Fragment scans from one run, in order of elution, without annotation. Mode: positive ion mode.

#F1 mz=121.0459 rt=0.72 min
80.0498: 999
93.0450: 326
78.0342: 304
53.0386: 220
96.0448: 158
66.0343: 91
51.0231: 77
52.0183: 73
88.0232: 51
106.0291: 49
79.0419: 43
56.0494: 39
52.0306: 36
56.9651: 33

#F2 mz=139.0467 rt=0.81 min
121.0399: 999
93.0449: 514
66.0340: 130
122.0433: 70
137.0464: 41
139.0505: 30
94.0482: 29
68.9975: 27

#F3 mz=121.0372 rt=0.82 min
93.0449: 999
80.0497: 478
121.0400: 342
66.0340: 300
53.0388: 119
78.0340: 115
88.0236: 82
94.0480: 77
56.9648: 65
97.0283: 50
96.0446: 43
52.0185: 38
56.0494: 37
79.0417: 34

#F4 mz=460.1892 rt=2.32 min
180.0884: 999
313.1409: 763
194.1046: 131
460.1945: 109
314.1426: 103
181.0919: 88
331.1481: 62
166.0722: 46

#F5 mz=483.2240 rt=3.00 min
149.0751: 999
261.1263: 206
279.1373: 101
132.0480: 91
102.0376: 78
150.0775: 61
78.0378: 56
131.0648: 50

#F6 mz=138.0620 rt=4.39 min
120.0445: 999
65.0387: 525
92.0496: 463
121.0480: 80
93.0531: 38
66.0421: 31
66.0342: 20

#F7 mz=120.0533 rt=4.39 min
92.0496: 999
65.0388: 847
93.0529: 70
66.0419: 55
88.0238: 52
97.0286: 31
110.0606: 28
66.0345: 24
56.9654: 21

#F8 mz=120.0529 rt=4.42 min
92.0496: 999
65.0386: 899
88.0233: 127
66.0421: 72
97.0291: 71
93.0526: 70
79.0181: 42
56.9648: 40
96.9950: 34
66.0342: 32
78.9848: 27
55.9346: 20

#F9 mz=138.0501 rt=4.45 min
120.0448: 999
65.0387: 545
92.0499: 485
121.0483: 87
93.0531: 40
66.0422: 36
66.0343: 21

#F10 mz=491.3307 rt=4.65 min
246.1700: 999
85.0288: 415
247.1730: 136
187.0971: 123
60.0804: 52
144.1021: 42
85.0642: 38

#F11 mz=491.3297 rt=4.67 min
246.1698: 999
85.0286: 497
187.0967: 137
247.1733: 125
60.0809: 50
86.0324: 34
248.1740: 27
491.3358: 26

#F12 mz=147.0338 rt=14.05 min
124.0151: 999
106.0046: 290
80.9925: 229
99.0030: 211
100.9993: 190
60.9861: 167
62.9820: 156
64.9270: 150
78.9971: 149
62.9290: 149
121.9658: 115
82.9883: 102
92.9837: 90
64.9776: 83

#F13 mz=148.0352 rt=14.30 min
124.0147: 999
106.0041: 319
80.9928: 240
99.0030: 227
100.9987: 185
60.9866: 168
62.9817: 156
82.9880: 141
64.9274: 132
78.9972: 118
142.0256: 105
97.0076: 104
64.9777: 78
90.9879: 77

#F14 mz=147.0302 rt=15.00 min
124.0150: 999
106.0047: 358
62.9290: 270
80.9926: 263
100.9990: 217
99.0032: 215
82.9881: 156
60.9864: 155
64.9271: 152
78.9969: 130
122.0195: 122
62.9819: 120
142.0261: 120
64.9776: 106

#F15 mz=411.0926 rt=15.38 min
411.0924: 999

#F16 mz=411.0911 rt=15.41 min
411.0924: 999

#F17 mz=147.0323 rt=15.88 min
124.0149: 999
106.0042: 400
62.9291: 278
80.9927: 241
100.9989: 239
99.0029: 189
78.9971: 175
64.9273: 172
60.9863: 148
82.9886: 129
123.9648: 122
142.0268: 111
90.9883: 108
62.9820: 96

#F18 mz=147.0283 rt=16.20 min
124.0150: 999
106.0044: 360
62.9291: 236
64.9275: 205
99.0028: 176
60.9862: 174
82.9880: 172
100.9983: 169
78.9968: 169
80.9928: 162
123.9642: 124
121.9663: 122
64.9778: 107
97.0078: 106

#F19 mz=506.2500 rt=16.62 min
105.0699: 999
489.2281: 133
119.0490: 118
106.0725: 114
249.1118: 86
121.0641: 67
69.0333: 54
490.2328: 54

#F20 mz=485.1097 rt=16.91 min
485.1125: 999

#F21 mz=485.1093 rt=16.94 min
485.1119: 999

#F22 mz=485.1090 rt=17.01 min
485.1120: 999

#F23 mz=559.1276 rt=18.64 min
559.1312: 999
373.0995: 22
73.0468: 22
374.1012: 16
223.0646: 13
225.0632: 10
375.0970: 9
357.0666: 9
268.9949: 8
224.0660: 8
371.1030: 7
227.0412: 7

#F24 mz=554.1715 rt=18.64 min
371.1012: 999
223.0636: 632
73.0468: 589
355.0695: 334
372.1015: 308
299.0616: 245
225.0428: 232
281.0509: 218
207.0316: 155
373.0996: 154
285.0087: 143
266.9983: 137
224.0642: 110
356.0703: 109

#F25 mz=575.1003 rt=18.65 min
575.1072: 999

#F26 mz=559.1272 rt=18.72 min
559.1316: 999
373.1002: 28
73.0475: 21
223.0643: 16
225.0617: 14
374.0986: 12
372.1008: 12
357.0684: 10
224.0634: 9

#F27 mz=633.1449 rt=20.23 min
633.1493: 999
73.0466: 44
373.0999: 40
223.0645: 32
357.0682: 31
374.0987: 26
372.0995: 24
224.0641: 24
371.0997: 17
448.1198: 14
358.0650: 13
225.0620: 12
355.0719: 12
356.0706: 12

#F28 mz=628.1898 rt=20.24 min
371.1004: 999
73.0466: 653
355.0692: 635
223.0632: 620
372.1018: 383
445.1197: 277
299.0614: 241
285.0095: 222
281.0502: 203
373.0992: 194
356.0699: 191
266.9981: 169
91.0574: 129
359.0291: 128

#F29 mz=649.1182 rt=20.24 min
649.1242: 999

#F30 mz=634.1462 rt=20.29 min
634.1498: 999
373.1003: 26
357.0683: 23
73.0468: 22
225.0627: 19
374.1011: 18
358.0684: 17
224.0637: 14
372.1003: 13
375.0963: 12
223.0629: 11
448.1181: 9
75.0434: 8
91.0575: 8

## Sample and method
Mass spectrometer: impact II
Material: standard mixture of 134 endogenous metabolites
Method: reversed-phase, positive mode
Dose: High concentration
Run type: standard
Title: MetaboLights MTBLS1572 - GNPS Comparison of Full-Scan, Data-Dependent, and Data-Independent Acquisition Modes in Liquid Chromatography-Mass Spectrometry Based Untargeted Metabolomics.
